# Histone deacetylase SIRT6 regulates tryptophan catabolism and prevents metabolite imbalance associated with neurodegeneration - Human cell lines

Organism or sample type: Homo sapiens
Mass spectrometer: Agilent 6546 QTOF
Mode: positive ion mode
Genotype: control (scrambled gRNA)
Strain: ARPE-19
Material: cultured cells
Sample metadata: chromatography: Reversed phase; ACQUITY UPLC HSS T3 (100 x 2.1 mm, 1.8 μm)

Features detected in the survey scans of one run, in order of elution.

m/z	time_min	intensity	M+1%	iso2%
490.917	3.17	3.3e4	-	-
419.102	3.17	2.3e4	-	-
231.083	3.17	1.8e4	-	-
347.011	3.19	1.3e5	15	-
192.987	3.19	1.2e5	-	-
529.025	3.19	9.6e4	21	-
261.087	3.19	9.5e4	11	-
375.001	3.19	9.2e4	14	-
171.005	3.19	9.1e4	-	-
164.074	3.19	8.8e4	-	-
692.955	3.19	8.4e4	23	-
287.073	3.19	7.9e4	16	-
705.989	3.19	7.9e4	19	-
325.029	3.19	7.1e4	-	-
684.007	3.19	6.7e4	23	-
551.006	3.19	6.6e4	19	-
368.993	3.19	6.2e4	-	-
432.959	3.19	5.7e4	-	-
287.061	3.19	5.1e4	-	-
485.060	3.19	4.5e4	-	-
727.971	3.19	4.5e4	20	-
410.977	3.19	4.3e4	-	-
360.079	3.19	4.1e4	-	-
727.012	3.19	3.7e4	-	-
197.078	3.19	3.0e4	-	-
860.013	3.19	3.0e4	28	-
714.937	3.19	2.9e4	30	-
705.029	3.19	2.9e4	-	-
608.965	3.19	2.9e4	-	-
227.995	3.19	2.9e4	-	-
303.038	3.19	2.6e4	-	-
226.068	3.19	2.4e4	-	-
156.042	3.19	2.4e4	-	-
434.956	3.19	2.2e4	-	-
196.045	3.19	2.2e4	-	-
492.915	3.19	2.2e4	-	-
106.515	3.19	2.1e4	-	-
838.031	3.19	2.1e4	-	-
523.016	3.19	2.1e4	-	-
881.995	3.19	2.0e4	-	-
390.974	3.19	2.0e4	-	-
903.977	3.19	1.8e4	-	-
890.943	3.19	1.8e4	-	-
144.102	3.19	1.8e4	-	-
363.162	3.19	1.7e4	-	-
338.097	3.21	1.3e5	14	-
380.148	3.21	6.6e4	17	-
215.031	3.21	2.7e4	-	-
402.129	3.21	2.0e4	-	-
256.953	3.23	1.3e5	7	34
234.972	3.23	1.2e5	-	-
280.091	3.23	5.9e4	13	-
236.969	3.23	4.2e4	-	-
288.191	3.23	3.7e4	-	-
272.927	3.23	2.6e4	-	-
222.029	3.23	2.4e4	-	-
214.969	3.23	2.3e4	-	-
250.945	3.23	1.9e4	-	-
159.065	3.23	1.9e4	-	-
276.180	3.25	1.3e5	16	-
411.113	3.25	7.7e4	24	-
314.912	3.25	4.1e4	-	-
316.909	3.25	3.1e4	-	-
374.867	3.25	2.1e4	-	-
565.136	3.25	1.8e4	-	-
267.097	3.27	7.2e4	16	-
274.164	3.27	7.1e4	15	-
217.154	3.27	5.5e4	12	-
289.079	3.27	5.1e4	15	-
235.111	3.27	3.2e4	-	-
372.870	3.27	2.3e4	-	-
221.095	3.27	2.0e4	-	-
161.018	3.29	9.2e4	-	-
117.054	3.29	5.0e4	-	-
185.077	3.29	3.4e4	-	-
315.042	3.29	2.5e4	-	-
194.117	3.29	2.5e4	-	-
293.060	3.29	2.1e4	-	-
279.133	3.31	9.2e4	13	-
394.127	3.31	5.6e4	20	26
218.977	3.31	3.9e4	-	-
276.935	3.31	1.6e4	-	-
338.132	3.34	2.3e4	-	-
603.022	3.34	1.8e4	-	-
198.862	3.36	5.9e4	-	-
254.823	3.36	4.0e4	-	-
258.817	3.36	2.3e4	-	-
200.859	3.36	2.0e4	-	-
142.900	3.36	1.8e4	-	-
640.854	3.36	1.8e4	-	-
140.903	3.38	9.9e4	-	-
262.164	3.38	8.2e4	14	-
196.865	3.38	6.7e4	-	-
256.820	3.38	5.5e4	-	-
141.052	3.38	3.9e4	-	-
653.888	3.38	2.9e4	16	39
314.779	3.38	2.8e4	-	-
101.059	3.38	2.6e4	-	-
628.900	3.38	2.2e4	26	-
208.890	3.38	2.0e4	-	-
316.776	3.38	2.0e4	-	-
372.737	3.38	1.9e4	-	-
216.922	3.38	1.8e4	-	-
783.266	3.38	1.7e4	-	-
163.034	3.38	1.7e4	-	-
260.160	3.40	6.1e4	12	-
595.929	3.40	6.0e4	18	-
148.935	3.40	3.5e4	-	-
206.893	3.40	3.3e4	-	-
121.974	3.40	3.1e4	-	-
301.474	3.40	2.9e4	-	-
241.115	3.40	2.3e4	-	-
312.782	3.40	2.1e4	-	-
711.846	3.40	1.7e4	-	-
61.039	3.40	1.6e4	-	-
195.122	3.42	1.1e5	-	-
219.133	3.42	1.0e5	12	-
199.057	3.42	5.5e4	-	-
233.078	3.42	5.2e4	-	-
327.964	3.44	4.0e4	-	-
383.925	3.44	2.8e4	-	-
385.922	3.44	2.8e4	-	-
367.197	3.44	2.1e4	-	-
443.881	3.44	1.8e4	-	-
243.170	3.46	1.3e5	16	-
360.201	3.46	1.2e5	-	-
513.027	3.46	5.0e4	18	56
153.138	3.46	3.4e4	-	-
283.982	3.46	2.0e4	-	-
782.989	3.46	1.8e4	-	-
584.171	3.48	1.3e5	32	-
107.049	3.48	1.3e5	8	-
673.080	3.48	1.1e5	25	6
455.069	3.48	1.0e5	21	36
642.129	3.48	6.9e4	34	33
226.024	3.48	6.2e4	12	-
404.184	3.48	5.9e4	20	-
739.026	3.48	5.3e4	22	-
433.087	3.48	5.0e4	24	36
77.038	3.48	3.6e4	-	-
700.088	3.48	3.4e4	41	61
166.318	3.48	2.8e4	-	-
413.084	3.48	2.8e4	-	-
166.334	3.48	2.7e4	-	-
717.044	3.48	2.7e4	29	-
725.992	3.48	2.6e4	45	-
761.008	3.48	2.6e4	25	-
375.128	3.48	2.5e4	-	-
891.070	3.48	2.3e4	45	-
121.092	3.48	2.2e4	-	-
166.368	3.48	2.1e4	-	-
166.352	3.48	2.1e4	-	-
148.076	3.48	2.1e4	-	-
913.052	3.48	2.1e4	-	-
146.165	3.48	2.0e4	-	-
121.077	3.48	1.9e4	-	-
935.034	3.48	1.8e4	46	-
189.081	3.48	1.7e4	-	-
393.115	3.48	1.6e4	-	-
449.223	3.50	7.3e4	21	-
471.205	3.50	3.7e4	21	-
291.099	3.50	2.6e4	-	-
144.102	3.50	2.0e4	-	-
302.110	3.54	1.1e5	15	-
270.005	3.54	5.1e4	11	-
101.072	3.54	3.7e4	-	-
123.068	3.54	3.6e4	-	-
190.045	3.54	3.3e4	-	-
101.086	3.54	2.6e4	-	-
287.136	3.54	2.5e4	-	-
445.207	3.54	1.6e4	-	-
163.084	3.56	5.9e4	-	-
180.016	3.56	5.5e4	-	-
325.967	3.56	5.4e4	-	-
317.110	3.56	4.6e4	17	-
268.126	3.56	3.9e4	-	-
324.092	3.56	2.9e4	-	-
348.078	3.56	2.5e4	-	-
468.111	3.56	2.1e4	-	-
134.096	3.56	2.1e4	-	-
392.181	3.56	2.0e4	-	-
182.013	3.56	1.6e4	-	-
231.170	3.56	1.6e4	-	-
281.050	3.59	9.9e4	12	-
273.059	3.59	3.8e4	-	-
251.077	3.59	3.6e4	-	-
275.042	3.59	2.4e4	-	-
220.060	3.59	1.8e4	-	-
203.139	3.61	9.8e4	12	-
249.084	3.61	7.8e4	13	-
227.102	3.61	5.0e4	-	-
174.112	3.61	4.1e4	-	-
210.073	3.61	3.2e4	-	-
339.008	3.61	2.1e4	-	-
424.170	3.61	1.6e4	-	-
218.977	3.63	5.5e4	-	-
185.042	3.63	2.9e4	-	-
271.108	3.63	2.1e4	-	-
179.029	3.63	2.0e4	-	-
192.065	3.63	1.9e4	-	-
